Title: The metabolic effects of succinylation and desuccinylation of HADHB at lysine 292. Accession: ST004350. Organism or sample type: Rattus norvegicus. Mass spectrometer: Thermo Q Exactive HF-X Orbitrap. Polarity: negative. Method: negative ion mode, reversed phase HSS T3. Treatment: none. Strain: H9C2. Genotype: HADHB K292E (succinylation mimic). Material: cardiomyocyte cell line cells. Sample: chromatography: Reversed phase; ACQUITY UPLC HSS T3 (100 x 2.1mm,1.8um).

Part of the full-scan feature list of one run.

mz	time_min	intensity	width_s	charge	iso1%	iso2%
77.823	7.01	4.0e5	3	-	-	-
196.035	7.01	3.4e5	7	-	-	-
466.294	7.02	1.2e6	10	-	-	-
314.938	7.02	1.0e6	25	-	-	-
357.302	7.02	6.2e5	5	-	-	-
103.039	7.02	5.2e5	6	-	-	-
409.178	7.02	5.0e5	4	-	-	-
173.081	7.02	4.5e5	19	-	-	-
83.024	7.04	4.6e6	3	-	-	-
109.039	7.04	2.2e6	3	-	-	-
150.008	7.04	1.4e6	4	-	-	-
700.522	7.04	1.1e6	10	-	-	-
325.311	7.04	9.9e5	8	-	-	-
173.045	7.04	5.9e5	7	-	-	-
287.222	7.04	5.3e5	11	-	-	-
141.923	7.04	4.9e5	10	-	-	-
101.982	7.04	3.9e5	18	-	-	-
157.061	7.04	3.4e5	4	-	-	-
205.159	7.05	4.7e6	4	1	19	-
225.062	7.05	3.7e6	4	-	-	-
243.195	7.05	2.0e6	7	-	-	-
103.002	7.05	1.9e6	17	-	-	-
160.936	7.05	1.7e6	14	-	-	-
423.073	7.05	1.6e6	4	-	-	-
350.897	7.05	1.5e6	24	-	-	-
107.984	7.05	1.4e6	13	-	-	-
348.899	7.05	9.7e5	33	-	-	-
387.096	7.05	9.2e5	3	-	-	-
151.006	7.05	8.9e5	4	-	-	-
407.256	7.05	6.6e5	4	-	-	-
100.003	7.05	6.4e5	28	-	-	-
841.492	7.05	5.9e5	8	-	-	-
93.000	7.05	5.8e5	4	-	-	-
245.175	7.05	5.6e5	5	-	-	-
126.904	7.05	4.5e5	11	-	-	-
510.019	7.05	4.5e5	7	-	-	-
131.914	7.05	3.5e5	7	-	-	-
432.278	7.06	4.6e6	10	1	24	-
132.899	7.06	3.8e6	13	-	-	-
244.984	7.06	3.8e6	76	-	-	-
148.992	7.06	3.1e6	19	-	-	-
344.978	7.06	2.8e6	57	-	-	-
771.513	7.06	2.4e6	23	-	-	-
135.970	7.06	1.8e6	16	-	-	-
511.302	7.06	1.7e6	20	-	-	-
133.013	7.06	1.6e6	11	-	-	-
465.299	7.06	1.3e6	9	-	-	-
259.191	7.06	1.2e6	4	-	-	-
769.502	7.06	1.1e6	20	1	51	-
316.935	7.06	1.0e6	27	-	-	-
481.256	7.06	1.0e6	17	-	-	-
437.265	7.06	9.8e5	12	-	-	-
691.094	7.06	9.3e5	6	-	-	-
179.034	7.06	9.3e5	10	-	-	-
555.273	7.06	8.6e5	12	-	-	-
230.986	7.06	7.7e5	35	-	-	-
348.220	7.06	7.5e5	8	-	-	-
444.316	7.06	7.2e5	15	-	-	-
127.017	7.06	6.9e5	24	-	-	-
79.956	7.06	6.7e5	17	-	-	-
342.246	7.06	6.1e5	4	-	-	-
122.975	7.06	5.2e5	13	-	-	-
482.266	7.06	4.9e5	5	-	-	-
156.944	7.07	3.3e6	16	-	-	-
137.891	7.07	2.7e6	12	-	-	-
99.925	7.07	2.4e6	16	-	-	-
319.194	7.07	2.1e6	14	1	30	-
795.511	7.07	1.5e6	5	1	51	-
821.532	7.07	1.3e6	26	1	53	-
797.527	7.07	1.2e6	20	1	59	-
528.269	7.07	1.1e6	9	-	-	-
136.963	7.07	1.0e6	19	-	-	-
351.183	7.07	9.7e5	13	-	-	-
356.262	7.07	9.5e5	25	-	-	-
285.116	7.07	9.0e5	43	-	-	-
352.894	7.07	7.6e5	28	-	-	-
273.206	7.07	6.3e5	5	-	-	-
84.990	7.07	6.3e5	29	-	-	-
372.160	7.07	6.3e5	3	-	-	-
157.013	7.07	6.1e5	20	-	-	-
719.479	7.07	6.1e5	7	-	-	-
114.948	7.07	5.8e5	12	-	-	-
691.103	7.07	5.7e5	12	-	-	-
698.506	7.07	5.3e5	9	-	-	-
714.512	7.07	4.7e5	13	-	-	-
156.029	7.07	4.6e5	7	-	-	-
138.970	7.07	4.4e5	22	-	-	-
743.550	7.07	4.1e5	23	-	-	-
115.919	7.07	3.9e5	8	-	-	-
372.302	7.09	2.9e6	5	1	36	41
745.502	7.09	2.7e6	29	-	-	-
129.018	7.09	2.1e6	34	-	-	-
257.211	7.09	1.7e6	7	-	-	-
759.517	7.09	8.9e5	11	-	-	-
423.195	7.09	8.8e5	11	-	-	-
139.944	7.09	7.3e5	22	-	-	-
305.177	7.09	5.2e5	6	-	-	-
413.363	7.09	4.9e5	13	-	-	-
77.794	7.09	4.9e5	15	-	-	-
432.032	7.09	4.7e5	12	-	-	-
109.982	7.09	4.7e5	11	-	-	-
140.993	7.09	4.5e5	10	-	-	-
429.306	7.09	4.0e5	13	-	-	-
145.013	7.09	3.5e5	5	-	-	-
115.003	7.10	1.2e6	28	-	-	-
463.282	7.10	1.1e6	30	-	-	-
505.049	7.10	1.1e6	9	-	-	-
381.140	7.10	8.1e5	5	-	-	-
138.889	7.10	7.3e5	10	-	-	-
483.308	7.10	6.4e5	18	-	-	-
396.346	7.10	3.9e5	5	-	-	-
263.165	7.11	3.1e6	5	-	-	-
477.341	7.11	1.6e6	3	-	-	-
449.056	7.11	1.4e6	11	-	-	-
390.268	7.11	1.0e6	6	-	-	-
323.169	7.11	8.9e5	7	-	-	-
465.340	7.11	7.9e5	8	-	-	-
523.062	7.11	7.4e5	5	-	-	-
601.053	7.11	7.2e5	10	-	-	-
289.164	7.11	5.6e5	4	-	-	-
327.289	7.11	5.2e5	4	-	-	-
197.020	7.11	4.9e5	26	-	-	-
282.994	7.11	4.2e5	7	-	-	-
149.046	7.11	3.9e5	12	-	-	-
233.103	7.12	9.0e5	3	-	-	-
201.957	7.12	5.8e5	21	-	-	-
92.024	7.14	2.7e6	7	-	-	-
133.051	7.14	2.3e6	6	-	-	-
327.254	7.14	2.3e6	5	1	15	-
307.121	7.14	2.3e6	4	1	28	-
130.040	7.14	2.2e6	7	-	-	-
482.306	7.14	2.2e6	16	-	-	-
443.295	7.14	2.0e6	13	-	-	-
91.029	7.14	1.2e6	6	-	-	-
353.162	7.14	1.1e6	2	-	-	-
159.066	7.14	8.8e5	11	-	-	-
93.008	7.14	8.5e5	10	-	-	-
147.067	7.14	8.0e5	6	-	-	-
96.008	7.14	6.0e5	5	-	-	-
406.948	7.14	5.7e5	8	-	-	-
180.989	7.15	1.8e6	72	-	-	-
413.139	7.15	8.5e5	13	-	-	-
388.154	7.15	7.2e5	8	-	-	-
341.269	7.15	6.5e5	19	-	-	-
384.185	7.15	5.6e5	11	-	-	-
140.982	7.15	3.9e5	18	-	-	-
84.005	7.15	3.6e5	8	-	-	-
431.151	7.16	3.8e6	15	1	40	-
776.563	7.16	1.2e6	11	-	-	-
724.530	7.16	1.1e6	7	-	-	-
793.502	7.16	1.1e6	19	-	-	-
335.236	7.16	7.8e5	6	-	-	-
791.480	7.16	5.1e5	42	-	-	-
734.513	7.16	4.8e5	13	-	-	-
382.904	7.16	4.7e5	5	-	-	-
554.284	7.16	4.0e5	13	-	-	-
415.293	7.17	3.0e6	4	-	-	-
760.643	7.17	2.8e6	4	1	72	-
759.641	7.17	2.5e6	4	-	-	-
425.320	7.17	2.3e6	4	-	-	-
416.298	7.17	2.0e6	4	-	-	-
426.324	7.17	1.5e6	4	1	37	-
118.040	7.17	1.2e6	5	-	-	-
417.288	7.17	8.5e5	3	-	-	-
406.254	7.17	7.0e5	12	-	-	-
507.273	7.17	5.8e5	10	-	-	-
159.029	7.17	4.5e5	6	-	-	-
271.192	7.17	4.0e5	6	-	-	-
483.274	7.19	3.7e6	18	-	-	-
225.185	7.19	2.5e6	6	1	17	-
819.515	7.19	2.5e6	26	-	-	-
480.310	7.19	1.8e6	6	-	-	-
90.009	7.19	1.7e6	3	-	-	-
573.088	7.19	1.7e6	5	1	59	80
795.516	7.19	1.1e6	32	-	-	-
418.296	7.19	1.1e6	4	-	-	-
417.129	7.19	1.0e6	3	-	-	-
378.308	7.19	9.4e5	4	-	-	-
760.518	7.19	7.8e5	17	-	-	-
843.513	7.19	6.4e5	13	-	-	-
77.791	7.19	5.4e5	14	-	-	-
491.340	7.19	5.4e5	4	-	-	-
841.505	7.19	4.7e5	14	-	-	-
241.180	7.19	4.6e5	11	-	-	-
672.500	7.19	4.1e5	9	-	-	-
277.147	7.19	3.9e5	13	-	-	-
281.122	7.20	1.4e6	4	-	-	-
372.275	7.20	1.1e6	22	-	-	-
295.173	7.20	1.0e6	13	-	-	-
314.251	7.20	1.0e6	41	-	-	-
450.297	7.20	7.1e5	7	-	-	-
333.219	7.20	7.1e5	6	-	-	-
421.308	7.20	5.4e5	4	-	-	-
398.200	7.20	4.5e5	13	-	-	-
437.211	7.20	4.0e5	4	-	-	-
237.186	7.20	3.9e5	8	-	-	-
790.537	7.21	7.7e5	4	-	-	-
396.919	7.21	7.0e5	11	-	-	-
251.129	7.21	5.5e5	13	-	-	-
400.914	7.21	4.1e5	11	-	-	-
